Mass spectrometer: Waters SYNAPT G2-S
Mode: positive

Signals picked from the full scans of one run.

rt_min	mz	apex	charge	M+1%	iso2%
2.61	159.117	2.8e3	-	-	-
2.61	379.172	2.7e3	-	-	-
2.61	243.120	2.5e3	-	-	-
2.61	343.135	2.3e3	-	-	-
2.61	299.145	1.8e3	-	-	-
2.61	123.118	1.6e3	-	-	-
2.61	295.115	1.2e3	-	-	-
2.61	355.173	1.1e3	-	-	-
2.61	139.112	9.5e2	-	-	-
2.67	331.136	2.6e3	-	-	-
2.67	273.130	2.1e3	-	-	-
2.67	313.124	2.0e3	-	-	-
2.67	199.147	1.8e3	-	-	-
2.67	277.142	1.5e3	-	-	-
2.75	238.108	2.7e3	-	-	-
2.75	175.112	2.2e3	-	-	-
2.75	211.094	2.0e3	-	-	-
2.81	201.164	2.4e3	-	-	-
2.81	147.117	2.0e3	-	-	-
2.81	163.112	1.7e3	-	-	-
2.81	175.075	1.6e3	-	-	-
2.81	245.116	1.6e3	-	-	-
2.81	223.133	1.5e3	-	-	-
2.89	279.157	1.0e3	-	-	-
2.95	421.147	3.5e3	-	-	-
2.95	489.192	3.4e3	-	-	-
2.95	297.112	2.6e3	-	-	-
2.95	303.157	2.2e3	-	-	-
2.95	170.061	1.8e3	-	-	-
2.95	339.142	1.7e3	-	-	-
2.95	237.110	1.6e3	-	-	-
2.95	399.102	1.4e3	-	-	-
2.95	237.149	1.4e3	-	-	-
2.95	263.127	1.3e3	-	-	-
2.95	431.189	8.7e2	-	-	-
3.01	281.136	3.4e3	-	-	-
3.01	235.095	2.5e3	-	-	-
3.01	323.146	2.1e3	-	-	-
3.01	325.161	1.9e3	-	-	-
3.01	369.188	1.7e3	-	-	-
3.01	296.153	9.0e2	-	-	-
3.01	229.156	5.9e2	-	-	-
3.09	235.133	2.9e3	-	-	-
3.09	247.094	2.8e3	-	-	-
3.09	221.117	2.7e3	-	-	-
3.09	253.142	2.5e3	-	-	-
3.09	339.178	2.2e3	-	-	-
3.09	405.115	1.8e3	-	-	-
3.09	307.151	1.2e3	-	-	-
3.09	301.075	1.2e3	-	-	-
3.09	203.180	1.1e3	-	-	-
3.09	365.195	6.8e2	-	-	-
3.09	294.140	5.9e2	-	-	-
3.15	311.183	2.6e3	-	-	-
3.15	217.122	1.9e3	-	-	-
3.15	297.167	1.7e3	-	-	-
3.15	122.027	1.4e3	-	-	-
3.15	355.137	8.8e2	-	-	-
3.15	357.188	5.9e2	-	-	-
3.15	303.073	5.6e2	-	-	-
3.15	207.112	5.5e2	-	-	-
3.15	211.111	5.0e2	-	-	-
3.23	367.171	3.2e3	-	-	-
3.23	481.217	3.2e3	1	27	-
3.23	201.126	3.0e3	-	-	-
3.23	385.182	1.8e3	-	-	-
3.23	421.109	8.1e2	-	-	-
3.23	185.132	5.7e2	-	-	-
3.29	337.162	3.4e3	-	-	-
3.29	187.112	2.9e3	-	-	-
3.29	173.133	2.6e3	-	-	-
3.29	219.138	2.3e3	-	-	-
3.29	465.169	2.3e3	-	-	-
3.29	252.124	2.2e3	-	-	-
3.29	203.143	1.2e3	-	-	-
3.29	136.932	1.1e3	-	-	-
3.29	414.269	8.6e2	-	-	-
3.29	280.118	5.4e2	-	-	-
3.37	253.105	3.5e3	-	-	-
3.37	293.136	3.0e3	-	-	-
3.37	455.224	2.6e3	-	-	-
3.37	231.100	1.8e3	-	-	-
3.37	293.172	1.3e3	-	-	-
3.37	273.167	1.3e3	-	-	-
3.37	411.236	6.8e2	-	-	-
3.37	341.158	6.0e2	-	-	-
3.37	329.158	5.2e2	-	-	-
3.37	363.178	4.9e2	-	-	-
3.43	427.194	3.4e3	-	-	-
3.43	229.141	1.5e3	-	-	-
3.43	428.159	8.9e2	-	-	-
3.49	203.071	2.6e3	-	-	-
3.49	291.121	2.5e3	-	-	-
3.49	175.149	2.3e3	-	-	-
3.49	409.147	2.3e3	-	-	-
3.49	445.167	2.2e3	-	-	-
3.49	454.210	2.1e3	-	-	-
3.49	409.182	1.9e3	-	-	-
3.49	379.140	1.3e3	-	-	-
3.49	259.097	1.2e3	-	-	-
